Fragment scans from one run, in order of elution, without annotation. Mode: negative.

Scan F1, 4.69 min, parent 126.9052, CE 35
mass;abundance (%)
55.0186;2
60.0876;1
83.0499;3
86.0246;1
110.0244;1
126.9047;100

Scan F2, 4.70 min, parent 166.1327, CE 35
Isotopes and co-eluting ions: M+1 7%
mass;abundance (%)
121.9044;1
122.1423;6
124.1216;100
166.1321;16

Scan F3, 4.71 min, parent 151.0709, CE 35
mass;abundance (%)
82.0295;1
86.0511;35
88.0667;100
106.0774;97
107.0499;1
109.0407;1
133.0600;4
151.0706;36

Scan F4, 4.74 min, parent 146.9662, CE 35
mass;abundance (%)
56.0200;2
56.9429;7
57.0342;2
58.9586;17
59.0135;5
61.9880;100
68.9954;4
72.0087;2
75.0253;1
90.9709;2
100.9330;3
102.9484;13
120.0196;1
131.0170;2

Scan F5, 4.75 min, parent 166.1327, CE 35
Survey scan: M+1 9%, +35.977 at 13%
mass;abundance (%)
68.0143;3
121.9041;6
122.1426;5
123.0195;4
124.1215;100
124.1602;3
143.1326;3
166.1319;18

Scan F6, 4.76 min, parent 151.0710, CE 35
mass;abundance (%)
86.0511;35
88.0667;100
106.0773;99
109.0405;1
133.0598;2
151.0705;38

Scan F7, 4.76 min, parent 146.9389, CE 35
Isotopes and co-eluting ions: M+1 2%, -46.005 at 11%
mass;abundance (%)
56.9429;8
58.9586;19
59.0135;5
61.9880;100
68.9955;3
87.0085;1
100.9254;2
100.9331;3
102.9319;2
102.9484;11
118.9658;3

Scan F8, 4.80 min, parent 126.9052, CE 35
mass;abundance (%)
62.0084;1
83.0500;3
86.0246;1
97.1290;1
126.9047;100

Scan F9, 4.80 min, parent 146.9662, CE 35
mass;abundance (%)
54.9082;1
56.9429;5
58.9586;16
59.0134;6
61.9880;100
68.9954;5
75.0084;1
89.0241;1
100.9254;2
100.9327;3
102.9319;2
102.9483;12
118.9659;2
130.9389;2

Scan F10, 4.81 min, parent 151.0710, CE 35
mass;abundance (%)
86.0511;33
88.0667;100
106.0773;88
107.0500;2
109.0407;1
133.0598;2
151.0706;34

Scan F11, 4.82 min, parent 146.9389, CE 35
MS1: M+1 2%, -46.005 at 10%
mass;abundance (%)
51.9139;1
56.9429;4
58.9586;19
59.0135;4
61.9880;100
68.9956;2
90.9710;2
93.9548;1
100.9255;2
100.9330;3
102.9318;2
102.9483;13
118.9657;2
123.9367;2

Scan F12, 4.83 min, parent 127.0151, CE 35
mass;abundance (%)
126.8808;1
126.9045;100
127.0144;7
127.0395;2

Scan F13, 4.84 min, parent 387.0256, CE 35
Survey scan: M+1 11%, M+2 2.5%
mass;abundance (%)
73.5444;10
110.0666;10
149.5853;10
149.6290;45
178.2923;16
193.3256;10
194.9358;11
198.3967;9
336.4895;9
387.0242;100

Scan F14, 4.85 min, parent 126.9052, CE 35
mass;abundance (%)
55.0186;1
76.9294;1
83.0498;4
104.0383;1
116.8893;1
117.8809;1
126.9045;100

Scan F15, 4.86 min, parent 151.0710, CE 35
mass;abundance (%)
86.0509;35
88.0666;100
106.0771;88
107.0498;1
109.0405;2
123.0555;1
129.0724;1
133.0597;2
151.0702;34

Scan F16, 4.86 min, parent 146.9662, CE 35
mass;abundance (%)
56.9430;5
58.9586;14
59.0136;6
61.9881;100
68.9954;3
75.0085;1
100.9258;2
100.9330;2
102.9485;11
118.9664;2

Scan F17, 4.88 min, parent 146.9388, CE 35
mass;abundance (%)
56.9429;5
58.9179;1
58.9586;18
59.0135;4
61.9880;100
68.9955;3
87.9251;1
90.9712;2
92.9415;1
100.9330;3
102.9484;14
104.0294;1
118.9657;4

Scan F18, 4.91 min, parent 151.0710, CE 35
mass;abundance (%)
81.0455;1
86.0511;35
88.0667;100
106.0773;97
107.0501;2
118.8996;1
133.0600;3
136.0632;1
151.0705;35

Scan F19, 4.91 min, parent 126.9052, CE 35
mass;abundance (%)
71.1038;1
83.0499;3
84.1117;1
85.0406;1
86.0245;1
110.0245;2
126.9047;100

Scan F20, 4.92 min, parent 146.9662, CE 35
mass;abundance (%)
56.9429;5
58.9586;12
59.0135;3
61.9880;100
68.9954;3
75.0085;1
90.9711;1
100.9329;2
102.9484;11
113.1132;1
118.9659;3
130.9397;1

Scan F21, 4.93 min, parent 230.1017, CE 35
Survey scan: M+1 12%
mass;abundance (%)
81.0454;100
148.0478;3
185.8838;2
185.9251;1
230.1013;2

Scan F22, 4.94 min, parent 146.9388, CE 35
mass;abundance (%)
51.9512;1
56.9430;6
58.9587;13
59.0135;4
61.9880;100
68.9955;3
90.9710;1
100.9331;2
101.0238;1
102.9317;2
102.9485;11
106.9433;1
118.9659;2
130.9400;1

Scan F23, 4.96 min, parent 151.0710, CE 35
mass;abundance (%)
86.0509;31
88.0666;99
106.0771;100
107.0499;2
107.0607;1
109.0403;2
133.0597;3
151.0702;37

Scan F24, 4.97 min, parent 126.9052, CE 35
mass;abundance (%)
50.0675;1
55.0186;3
80.9165;4
83.0498;3
123.0664;1
126.9045;100

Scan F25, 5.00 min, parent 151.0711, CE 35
mass;abundance (%)
81.0452;1
86.0510;36
88.0666;100
106.0772;97
109.0404;2
123.0561;1
133.0600;3
143.8799;1
151.0703;36

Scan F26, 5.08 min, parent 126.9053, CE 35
mass;abundance (%)
66.0346;1
80.9166;2
83.0498;3
105.0724;1
126.9046;100

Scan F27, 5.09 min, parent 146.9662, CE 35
mass;abundance (%)
56.9429;6
58.9585;16
59.0135;8
61.9880;100
68.9954;4
73.9409;2
100.9327;4
102.9313;2
102.9484;10

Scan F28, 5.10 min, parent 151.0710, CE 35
mass;abundance (%)
54.9272;1
72.0552;1
82.0294;2
86.0510;36
88.0667;100
106.0772;91
123.0559;2
125.0420;1
133.0598;2
151.0703;34

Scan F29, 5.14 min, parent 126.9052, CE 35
mass;abundance (%)
55.0186;2
68.0094;1
80.9167;2
83.0499;3
84.1001;1
86.0244;2
112.9919;1
126.9046;100

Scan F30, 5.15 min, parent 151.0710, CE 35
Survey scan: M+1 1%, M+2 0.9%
mass;abundance (%)
60.9095;1
86.0510;35
87.9231;1
88.0666;100
97.0485;1
106.0772;94
107.0498;3
109.0405;2
123.0558;2
133.0599;2
151.0703;38

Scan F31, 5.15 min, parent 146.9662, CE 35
mass;abundance (%)
56.9430;4
58.9586;15
59.0135;6
61.9880;100
68.9953;5
70.0234;2
85.0293;2
91.9288;2
100.9330;3
101.0241;3
102.9484;10
130.9385;2
144.8696;2

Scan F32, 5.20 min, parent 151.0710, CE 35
mass;abundance (%)
78.0294;2
82.0295;2
86.0509;39
88.0666;100
104.9052;1
106.0771;94
108.0451;1
109.0404;3
118.8993;2
151.0702;31

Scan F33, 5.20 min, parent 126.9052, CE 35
mass;abundance (%)
65.9982;1
80.9165;1
83.0500;1
85.0402;1
96.8669;1
123.9147;1
126.9047;100

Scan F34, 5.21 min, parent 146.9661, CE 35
mass;abundance (%)
56.9429;5
57.0342;2
58.9585;17
58.9603;3
59.0135;5
61.9463;1
61.9880;100
68.9954;3
75.9502;1
78.9986;2
100.9330;2
102.9483;11
118.9660;2

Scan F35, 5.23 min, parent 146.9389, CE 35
mass;abundance (%)
56.9431;3
58.9586;15
59.0135;4
61.9881;100
68.9955;3
74.9172;1
100.9329;1
102.9322;2
102.9485;12
118.9653;2

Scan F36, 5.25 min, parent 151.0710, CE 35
mass;abundance (%)
86.0511;36
88.0667;96
106.0773;100
107.0499;3
109.0405;2
133.0596;2
151.0704;32

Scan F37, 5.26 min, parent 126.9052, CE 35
mass;abundance (%)
62.9833;1
80.9165;2
83.0500;3
85.0402;1
126.9047;100

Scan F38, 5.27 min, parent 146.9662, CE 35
mass;abundance (%)
56.9430;7
58.9586;14
59.0135;5
61.9880;100
65.0142;2
68.9954;5
79.9060;2
83.9162;1
92.0181;1
99.0083;2
100.9257;2
101.0244;2
102.9485;12
121.8903;1

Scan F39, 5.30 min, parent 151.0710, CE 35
mass;abundance (%)
51.0723;1
63.9354;1
66.0346;1
78.9855;1
86.0509;34
88.0666;100
106.0771;94
107.0498;2
109.0404;3
131.1512;1
133.0598;3
151.0702;33

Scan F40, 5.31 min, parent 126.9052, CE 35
mass;abundance (%)
58.0298;1
65.9983;1
83.0500;2
85.0405;2
126.9047;100

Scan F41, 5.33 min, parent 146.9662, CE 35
mass;abundance (%)
56.9429;4
58.9586;15
59.0135;6
61.9880;100
68.9954;4
81.9031;2
89.0240;2
100.9331;3
101.0242;2
102.9484;10
118.9661;2
130.9393;2
135.1279;2
142.8884;2

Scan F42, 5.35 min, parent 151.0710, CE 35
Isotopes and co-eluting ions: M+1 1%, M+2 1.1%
mass;abundance (%)
82.0295;2
86.0510;33
88.0666;100
106.0772;96
107.0498;4
109.0404;3
123.0560;2
130.9944;2
133.0598;4
151.0702;37

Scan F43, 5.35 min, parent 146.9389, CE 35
mass;abundance (%)
51.9012;1
56.9429;4
58.9586;14
59.0134;5
61.9880;100
68.9952;5
90.9711;2
99.0082;2
100.9329;3
102.9483;11
118.9655;2
130.9391;2
141.0763;2
141.1348;1

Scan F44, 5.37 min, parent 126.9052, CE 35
mass;abundance (%)
55.0186;2
62.9310;1
65.9983;1
82.0298;1
83.0500;2
85.0403;1
123.8299;1
126.9047;100

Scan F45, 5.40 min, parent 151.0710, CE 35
mass;abundance (%)
65.0141;1
72.0576;1
81.0457;1
82.0294;2
86.0511;34
88.0667;100
106.0773;98
107.0500;3
109.0406;3
112.9755;2
118.8992;2
123.0558;2
133.0597;4
151.0704;36

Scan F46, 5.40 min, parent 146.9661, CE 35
mass;abundance (%)
56.9430;5
58.9586;12
59.0135;6
61.9881;100
68.9955;6
74.0249;2
84.0563;1
90.9711;2
102.9484;10
118.9660;4
122.8561;1
130.9395;1

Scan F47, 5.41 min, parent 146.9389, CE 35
mass;abundance (%)
56.9429;6
58.9586;14
59.0135;6
61.9880;100
65.9980;2
68.9954;4
71.0135;1
86.9497;1
90.9710;2
100.9330;2
102.9316;2
102.9483;9
118.9660;4
119.0245;2

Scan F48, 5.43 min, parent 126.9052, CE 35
mass;abundance (%)
55.0186;1
58.0296;1
80.9165;1
83.0500;2
85.0406;2
86.0244;2
126.9046;100

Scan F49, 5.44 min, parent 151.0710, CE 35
mass;abundance (%)
58.9188;1
86.0510;35
88.0667;100
92.0259;2
106.0772;98
107.0497;3
108.1115;1
109.0404;3
118.8992;2
123.0444;2
124.0954;2
133.0594;3
151.0702;39

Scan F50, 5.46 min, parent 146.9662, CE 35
mass;abundance (%)
55.8922;1
56.9429;4
58.9586;14
59.0135;5
61.9880;100
68.9193;1
68.9954;6
70.9616;1
90.9711;2
99.0048;2
102.9483;11
118.9661;2
130.9397;2

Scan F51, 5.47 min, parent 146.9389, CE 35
mass;abundance (%)
56.9430;4
58.9586;13
59.0135;5
61.9880;100
68.9954;5
73.9231;1
75.0084;2
90.0093;1
100.9256;1
100.9329;1
102.9485;10
118.9660;2

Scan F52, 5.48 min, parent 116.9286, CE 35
mass;abundance (%)
59.0135;4
73.0292;22
75.0085;1
89.0142;1
90.0094;2
99.0084;2
99.9255;100
100.9256;1
116.9282;90

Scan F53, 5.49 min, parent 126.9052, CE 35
mass;abundance (%)
55.0186;2
65.9982;1
77.0487;1
83.0248;2
83.0499;2
85.0404;3
86.0244;1
126.9045;100

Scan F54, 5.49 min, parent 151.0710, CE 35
mass;abundance (%)
64.0884;2
82.0294;2
86.0509;30
88.0666;100
89.0380;1
97.0685;1
106.0771;87
107.0499;2
109.0405;2
118.8995;2
123.0561;2
130.9944;2
133.0594;5
151.0701;33

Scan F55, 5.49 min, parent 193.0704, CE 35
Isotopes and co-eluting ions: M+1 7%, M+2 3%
mass;abundance (%)
58.0210;5
84.9033;5
86.9497;7
92.0584;100
102.9332;41
104.9955;10
130.9393;36
131.0160;5
132.9904;8
146.9233;5
148.0481;24
148.9000;7
152.9961;10
193.0695;45

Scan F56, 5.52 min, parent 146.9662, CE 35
mass;abundance (%)
56.9430;4
57.0342;1
58.9586;12
59.0135;4
61.9880;100
68.9955;4
78.9986;2
90.9711;2
100.9261;1
100.9330;1
102.9325;2
102.9485;10
118.9660;2
131.0166;1

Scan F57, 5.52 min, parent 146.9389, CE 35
mass;abundance (%)
56.9429;3
58.9586;14
59.0134;5
61.9880;100
68.9954;5
90.9712;2
99.0046;2
100.9329;2
102.9328;1
102.9483;10
106.0406;1
118.9655;3
131.1433;1

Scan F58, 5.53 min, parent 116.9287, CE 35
mass;abundance (%)
59.0135;3
73.0291;20
75.0084;1
90.0095;1
99.0083;2
99.9254;100
116.9280;87

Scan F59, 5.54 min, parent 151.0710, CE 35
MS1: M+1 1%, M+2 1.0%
mass;abundance (%)
63.0566;1
82.0295;2
86.0510;34
88.0667;100
101.1111;1
106.0773;95
107.0499;2
123.0559;2
126.9683;1
133.0596;4
136.0162;2
141.0988;1
151.0704;35

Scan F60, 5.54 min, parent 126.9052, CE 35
mass;abundance (%)
58.0295;2
83.0499;2
85.0405;3
86.0244;2
98.8938;1
109.0656;1
126.9047;100

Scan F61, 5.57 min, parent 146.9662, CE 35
mass;abundance (%)
56.9430;5
56.9444;1
58.9586;13
59.0135;5
61.9881;100
68.9954;5
70.9687;1
78.9987;1
90.9711;1
102.9485;8
118.9661;2
123.9948;1
130.9394;1
144.9417;1

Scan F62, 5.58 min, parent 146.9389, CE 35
mass;abundance (%)
56.9430;4
58.9586;8
59.0135;5
61.9880;100
68.9955;4
80.0138;1
90.9710;2
99.9072;1
100.9329;1
102.9317;2
102.9486;6
118.9660;2
126.9999;1

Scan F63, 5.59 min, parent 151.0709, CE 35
mass;abundance (%)
75.0050;1
76.0398;1
82.0295;1
86.0510;34
88.0667;100
103.0002;2
106.0773;87
107.0499;2
109.0404;2
123.0561;3
130.9946;2
133.0601;3
140.8599;1
151.0704;34

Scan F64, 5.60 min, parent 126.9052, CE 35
mass;abundance (%)
55.0186;2
58.0295;2
65.9981;1
83.0502;2
85.0292;1
85.0402;4
86.0242;1
126.9046;100

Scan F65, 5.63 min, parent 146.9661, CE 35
mass;abundance (%)
56.9430;3
58.9586;9
59.0134;3
61.9880;100
68.9955;6
90.9709;2
100.9327;1
102.9485;7
118.9660;3
119.0492;1
126.9997;1
130.9394;1

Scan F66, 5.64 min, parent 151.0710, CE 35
mass;abundance (%)
71.0059;1
82.9934;1
86.0510;31
88.0666;100
106.0772;94
107.0499;3
109.0401;3
123.0204;2
133.0596;3
151.0703;32

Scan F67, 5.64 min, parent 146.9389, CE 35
mass;abundance (%)
56.9430;3
58.9586;10
59.0135;4
61.9880;100
68.9954;5
74.9473;1
75.0084;1
90.9709;1
100.9330;1
102.1406;1
102.9485;9
109.0669;1
118.9661;2
127.0000;2

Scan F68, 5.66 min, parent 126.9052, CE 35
mass;abundance (%)
55.0185;1
58.0295;1
59.0513;1
65.9982;1
83.0499;2
85.0404;3
86.0243;2
126.9045;100

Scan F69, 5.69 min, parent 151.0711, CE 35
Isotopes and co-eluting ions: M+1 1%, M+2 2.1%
mass;abundance (%)
62.9027;2
82.0297;2
86.0510;31
88.0666;100
97.0708;2
102.9999;2
106.0771;95
107.0502;2
109.0407;2
123.0555;1
133.0596;3
151.0702;36

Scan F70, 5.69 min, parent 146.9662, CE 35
mass;abundance (%)
56.9429;4
58.9586;10
59.0134;3
61.9880;100
68.9954;6
96.9096;1
99.0047;1
100.9328;3
102.9484;7
118.9659;2
126.9997;1

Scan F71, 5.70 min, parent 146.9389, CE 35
mass;abundance (%)
56.9429;4
57.0343;1
58.9585;8
59.0134;4
61.9880;100
68.9954;6
78.9985;1
87.0080;1
99.0048;2
102.9483;8
118.9657;2
126.9999;2

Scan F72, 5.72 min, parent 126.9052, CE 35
mass;abundance (%)
71.9657;1
83.0499;3
85.0404;2
91.0343;2
126.9046;100

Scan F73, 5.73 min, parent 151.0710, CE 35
mass;abundance (%)
70.9015;2
82.0296;2
86.0510;36
88.0667;100
104.9058;2
106.0772;92
107.0498;4
107.8958;2
109.0405;2
110.0513;2
123.0449;2
133.0596;3
141.8190;2
151.0702;34

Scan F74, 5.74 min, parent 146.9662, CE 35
mass;abundance (%)
52.8937;1
56.9430;2
57.0342;1
58.9586;11
59.0134;3
61.9880;100
68.9953;5
78.9986;2
90.9711;1
99.0047;2
100.9327;2
102.9330;2
102.9483;7
118.9656;3

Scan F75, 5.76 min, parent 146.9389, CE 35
mass;abundance (%)
56.9430;2
58.9586;9
59.0135;3
61.9880;100
68.9954;6
70.8883;1
87.0586;1
90.9711;1
100.9327;2
102.9484;7
118.9662;2
127.0001;1
131.0168;1
137.8844;1

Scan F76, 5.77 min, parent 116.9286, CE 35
mass;abundance (%)
59.0136;4
73.0292;19
74.0244;2
75.0085;1
90.0095;1
99.0083;2
99.9255;100
116.9282;97

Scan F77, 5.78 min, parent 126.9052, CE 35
mass;abundance (%)
58.0295;2
83.0501;3
85.0404;4
86.0246;2
100.0885;2
126.9045;100

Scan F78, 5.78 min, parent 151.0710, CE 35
mass;abundance (%)
71.9729;1
86.0509;31
88.0666;100
106.0771;89
109.0402;2
111.0049;1
133.0597;3
151.0702;31

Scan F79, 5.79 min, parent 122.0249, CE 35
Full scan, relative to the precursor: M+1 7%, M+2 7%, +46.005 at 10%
mass;abundance (%)
56.9342;4
61.9880;6
66.0345;28
82.0168;7
94.0294;100
100.9895;4
122.0242;69

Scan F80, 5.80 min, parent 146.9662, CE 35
mass;abundance (%)
56.9430;4
58.9586;8
59.0135;4
59.0565;1
61.9880;100
68.9954;7
69.0583;1
78.9987;1
99.0049;2
100.9255;2
100.9329;1
102.9485;6
135.0176;1

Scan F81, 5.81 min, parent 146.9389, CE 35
mass;abundance (%)
53.0438;1
56.9430;4
58.9586;9
59.0136;3
61.9880;100
68.9954;7
70.9792;1
78.9986;2
102.9486;7
118.9661;2

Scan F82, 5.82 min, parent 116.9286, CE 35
mass;abundance (%)
59.0134;4
71.0499;1
73.0290;23
74.0245;1
75.0083;1
89.0141;1
90.0093;2
99.0082;3
99.9253;100
116.9279;94

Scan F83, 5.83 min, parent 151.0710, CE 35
mass;abundance (%)
72.9121;2
82.0295;2
86.0510;33
88.0667;100
106.0772;98
109.0403;3
145.0279;1
151.0703;33

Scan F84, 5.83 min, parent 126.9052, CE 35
mass;abundance (%)
55.0185;2
58.0295;2
80.9165;2
83.0249;2
83.0499;3
85.0405;5
86.0244;2
102.9830;2
126.9047;100

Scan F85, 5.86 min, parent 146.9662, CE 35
mass;abundance (%)
56.9431;3
58.9586;9
59.0136;3
61.9880;100
68.9954;8
77.0293;1
78.9986;2
99.0048;2
102.9484;7
119.0589;2

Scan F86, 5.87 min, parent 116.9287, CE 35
mass;abundance (%)
59.0135;4
71.0499;1
73.0291;19
74.0245;2
75.0085;1
89.0143;1
90.0095;1
99.0082;2
99.9253;99
116.9280;100

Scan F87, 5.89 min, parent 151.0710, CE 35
mass;abundance (%)
51.0771;3
53.0048;2
86.0510;34
88.0666;100
106.0772;99
111.0048;2
130.9676;2
133.0599;3
151.0703;39

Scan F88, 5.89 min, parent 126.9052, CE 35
mass;abundance (%)
52.9994;1
55.0440;1
65.9982;2
80.9164;6
83.0500;3
126.9046;100

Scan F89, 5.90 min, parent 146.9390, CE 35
mass;abundance (%)
56.9430;4
58.9586;10
59.0135;11
61.9880;100
68.9954;11
99.0048;3
102.9484;8
126.9996;4

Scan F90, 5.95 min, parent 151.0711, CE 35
mass;abundance (%)
83.9229;2
86.0062;2
86.0511;36
88.0667;100
106.0772;95
109.0405;3
109.0969;2
130.9944;3
133.0596;2
145.9560;2
151.0704;38

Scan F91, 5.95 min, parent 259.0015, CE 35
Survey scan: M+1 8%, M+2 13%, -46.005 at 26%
mass;abundance (%)
57.9595;11
88.1165;8
96.1328;10
102.9484;53
118.9827;9
128.9786;8
146.9378;42
154.9922;100
170.9863;10
174.9983;69
190.9288;11
192.9885;36
195.0056;14

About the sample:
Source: Homo sapiens
Mass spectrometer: Thermo Orbitrap Fusion Lumos Tribrid
Preparation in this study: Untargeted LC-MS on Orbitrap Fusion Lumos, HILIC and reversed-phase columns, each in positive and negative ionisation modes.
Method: reversed-phase negative mode
Material: pre-infusion CD19 CAR-T cells
Clinical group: leukemia
Sample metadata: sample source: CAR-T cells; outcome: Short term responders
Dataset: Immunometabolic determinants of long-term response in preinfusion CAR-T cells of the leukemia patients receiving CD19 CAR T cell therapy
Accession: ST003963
